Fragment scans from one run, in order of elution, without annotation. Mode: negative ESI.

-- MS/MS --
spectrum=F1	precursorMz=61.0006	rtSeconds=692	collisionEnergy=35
peak_mz | INTENSITY
60.9919 | 9999

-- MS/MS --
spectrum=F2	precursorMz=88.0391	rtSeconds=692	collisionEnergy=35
peak_mz | INTENSITY
70.0092 | 683
70.0928 | 474
70.0947 | 556
74.0912 | 484
88.0392 | 9999

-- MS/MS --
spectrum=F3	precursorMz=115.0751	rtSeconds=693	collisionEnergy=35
peak_mz | INTENSITY
50.0151 | 112
59.0126 | 127
71.0126 | 9999
71.0490 | 340
73.0394 | 290
74.9925 | 731
115.0752 | 2240

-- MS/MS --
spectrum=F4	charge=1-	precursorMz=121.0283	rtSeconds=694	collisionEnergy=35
peak_mz | INTENSITY
65.0130 | 795
65.9973 | 2461
81.9137 | 787
85.9046 | 816
87.9833 | 903
93.0334 | 4455
94.0285 | 969
94.9917 | 1452
102.0809 | 846
121.0283 | 9999

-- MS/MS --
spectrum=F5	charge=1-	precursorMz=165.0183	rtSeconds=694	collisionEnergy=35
peak_mz | INTENSITY
79.9562 | 511
82.0398 | 947
90.9701 | 1921
121.0283 | 9999
123.0667 | 115
149.0085 | 909
165.0187 | 1391

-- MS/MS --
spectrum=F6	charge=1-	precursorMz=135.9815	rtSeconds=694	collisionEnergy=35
peak_mz | INTENSITY
60.9464 | 520
61.9870 | 900
73.9229 | 576
76.9900 | 551
77.9224 | 534
77.9642 | 867
92.0243 | 574
95.0237 | 888
96.0316 | 1086
106.0397 | 929
133.9841 | 799
135.9816 | 9999

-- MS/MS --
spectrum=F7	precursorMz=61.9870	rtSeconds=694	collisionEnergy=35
peak_mz | INTENSITY
61.9871 | 9999
61.9951 | 1526

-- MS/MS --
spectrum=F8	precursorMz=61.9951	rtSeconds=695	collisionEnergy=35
peak_mz | INTENSITY
61.9871 | 9999
61.9951 | 1578

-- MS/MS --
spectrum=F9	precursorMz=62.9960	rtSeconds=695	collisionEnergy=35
peak_mz | INTENSITY
62.9961 | 9999

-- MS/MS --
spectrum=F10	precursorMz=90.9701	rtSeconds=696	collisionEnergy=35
peak_mz | INTENSITY
50.0024 | 224
51.0803 | 66
59.9661 | 116
74.9895 | 1053
85.9684 | 61
90.9701 | 9999

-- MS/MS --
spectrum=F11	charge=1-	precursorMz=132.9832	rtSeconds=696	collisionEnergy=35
peak_mz | INTENSITY
65.0132 | 88
74.9926 | 863
91.0289 | 93
93.0000 | 195
106.0398 | 88
132.9833 | 9999

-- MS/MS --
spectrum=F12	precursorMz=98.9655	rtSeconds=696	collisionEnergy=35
peak_mz | INTENSITY
60.9918 | 9999
72.9006 | 6222
73.0057 | 6710
82.9528 | 6031

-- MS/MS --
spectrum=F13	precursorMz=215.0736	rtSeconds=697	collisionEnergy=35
peak_mz | INTENSITY
65.9570 | 1013
66.9649 | 2040
93.0528 | 379
132.9833 | 371
138.0387 | 295
142.9963 | 361
143.9999 | 483
144.0080 | 521
147.1000 | 900
148.9610 | 1444
149.1156 | 1429
159.0109 | 261
174.9404 | 402
215.0737 | 9999

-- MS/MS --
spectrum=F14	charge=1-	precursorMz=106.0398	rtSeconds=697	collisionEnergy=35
peak_mz | INTENSITY
59.9953 | 138
64.0181 | 1057
65.0133 | 1434
79.0289 | 82
106.0399 | 9999

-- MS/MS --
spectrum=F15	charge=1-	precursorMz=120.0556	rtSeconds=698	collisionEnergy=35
peak_mz | INTENSITY
60.0508 | 169
61.9202 | 187
61.9871 | 907
76.0190 | 174
79.0289 | 296
120.0555 | 9999

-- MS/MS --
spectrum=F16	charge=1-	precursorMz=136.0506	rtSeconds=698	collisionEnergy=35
peak_mz | INTENSITY
67.0290 | 2741
77.9642 | 2382
95.0239 | 2147
96.0317 | 3338
118.0403 | 2470
133.9843 | 2508
136.0505 | 9999

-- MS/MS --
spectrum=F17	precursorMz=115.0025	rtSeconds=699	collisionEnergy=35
peak_mz | INTENSITY
50.9639 | 119
51.0206 | 132
59.0125 | 149
71.0126 | 9999
71.0490 | 444
72.9061 | 139
73.0394 | 422
74.9926 | 1278
90.0111 | 144
98.9656 | 153
101.9812 | 148
115.0024 | 884

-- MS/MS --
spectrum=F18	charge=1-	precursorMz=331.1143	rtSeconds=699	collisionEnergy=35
peak_mz | INTENSITY
75.0075 | 4895
153.1021 | 2940
163.0870 | 2778
216.2604 | 3924
216.2731 | 9999
225.1240 | 4636
239.1034 | 3549
243.1347 | 2873
252.9487 | 2795
269.9192 | 2628
282.9088 | 2947
295.8976 | 3063
304.9348 | 5808
322.9333 | 8253

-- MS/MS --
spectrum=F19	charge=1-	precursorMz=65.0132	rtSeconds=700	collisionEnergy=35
peak_mz | INTENSITY
64.0054 | 247
64.9691 | 148
65.0133 | 9999

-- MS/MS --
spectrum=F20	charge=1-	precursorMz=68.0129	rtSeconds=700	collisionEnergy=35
peak_mz | INTENSITY
50.0024 | 4428
50.6049 | 110
51.8179 | 111
63.9340 | 122
64.0859 | 113
65.9972 | 288
68.0129 | 9999

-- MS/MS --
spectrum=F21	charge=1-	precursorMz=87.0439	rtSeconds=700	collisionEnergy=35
peak_mz | INTENSITY
54.4008 | 384
54.6229 | 398
56.6430 | 389
59.1458 | 433
60.3182 | 470
69.7070 | 478
76.0468 | 470
76.5732 | 446
87.0439 | 9999

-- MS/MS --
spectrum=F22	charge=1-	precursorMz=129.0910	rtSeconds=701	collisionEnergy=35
peak_mz | INTENSITY
65.0132 | 3264
73.1052 | 2040
85.0283 | 2408
119.1310 | 1858
129.0910 | 9999

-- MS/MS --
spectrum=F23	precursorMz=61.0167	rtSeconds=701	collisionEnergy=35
peak_mz | INTENSITY
60.9919 | 9999

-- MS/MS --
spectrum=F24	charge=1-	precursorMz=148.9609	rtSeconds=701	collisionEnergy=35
peak_mz | INTENSITY
58.0533 | 57
74.9307 | 68
74.9925 | 5297
75.0546 | 58
75.9933 | 148
76.9219 | 70
90.9323 | 121
90.9702 | 141
98.0430 | 60
106.0398 | 116
119.8350 | 59
121.0279 | 86
129.8905 | 61
148.9609 | 9999

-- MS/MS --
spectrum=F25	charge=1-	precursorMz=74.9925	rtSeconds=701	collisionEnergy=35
peak_mz | INTENSITY
74.9925 | 9999

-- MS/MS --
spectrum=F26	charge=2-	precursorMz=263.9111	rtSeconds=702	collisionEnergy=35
peak_mz | INTENSITY
211.9533 | 1748
215.9369 | 5102
216.4374 | 2297
224.9423 | 9555
225.4427 | 3925
228.9273 | 2074
237.9321 | 9999
238.4325 | 3989
250.9102 | 2315
250.9223 | 6728
251.4220 | 2466
259.4289 | 2171
259.9283 | 3977
263.9124 | 4184

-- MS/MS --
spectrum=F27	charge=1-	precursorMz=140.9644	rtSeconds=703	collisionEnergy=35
peak_mz | INTENSITY
63.9612 | 540
74.9926 | 9999
75.9935 | 187
140.9647 | 197

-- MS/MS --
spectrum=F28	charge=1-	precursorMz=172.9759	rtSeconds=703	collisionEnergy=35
peak_mz | INTENSITY
65.0133 | 168
74.9926 | 4502
76.9687 | 294
90.9701 | 942
94.9793 | 247
111.0440 | 290
129.0546 | 798
132.0555 | 447
132.9832 | 8173
133.9835 | 174
146.0350 | 177
154.9464 | 9999
155.9460 | 202
172.9760 | 7358

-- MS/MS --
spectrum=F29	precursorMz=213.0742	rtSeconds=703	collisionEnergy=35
peak_mz | INTENSITY
63.9612 | 984
64.9690 | 2076
92.0493 | 304
93.0526 | 353
136.0426 | 284
137.0463 | 191
141.0004 | 325
142.0040 | 499
147.0997 | 850
148.1121 | 152
149.1154 | 1255
156.0115 | 158
157.0152 | 189
213.0779 | 9999

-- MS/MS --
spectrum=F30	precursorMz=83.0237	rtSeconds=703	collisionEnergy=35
peak_mz | INTENSITY
65.0132 | 156
65.9974 | 97
68.0003 | 76
69.8806 | 83
83.0238 | 9999

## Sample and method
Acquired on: Q Exactive
Study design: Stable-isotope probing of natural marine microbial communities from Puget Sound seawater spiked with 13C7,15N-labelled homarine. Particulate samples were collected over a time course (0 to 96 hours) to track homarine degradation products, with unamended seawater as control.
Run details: latitude and longitude as deposited: 48.15 N, 123.01 W; treatment: unamended control (no labelled homarine); method: HILIC negative mode DDA; material: marine particulate matter on filter; time: 0 hours; setting: Puget Sound seawater, 8 m depth, summer
Project: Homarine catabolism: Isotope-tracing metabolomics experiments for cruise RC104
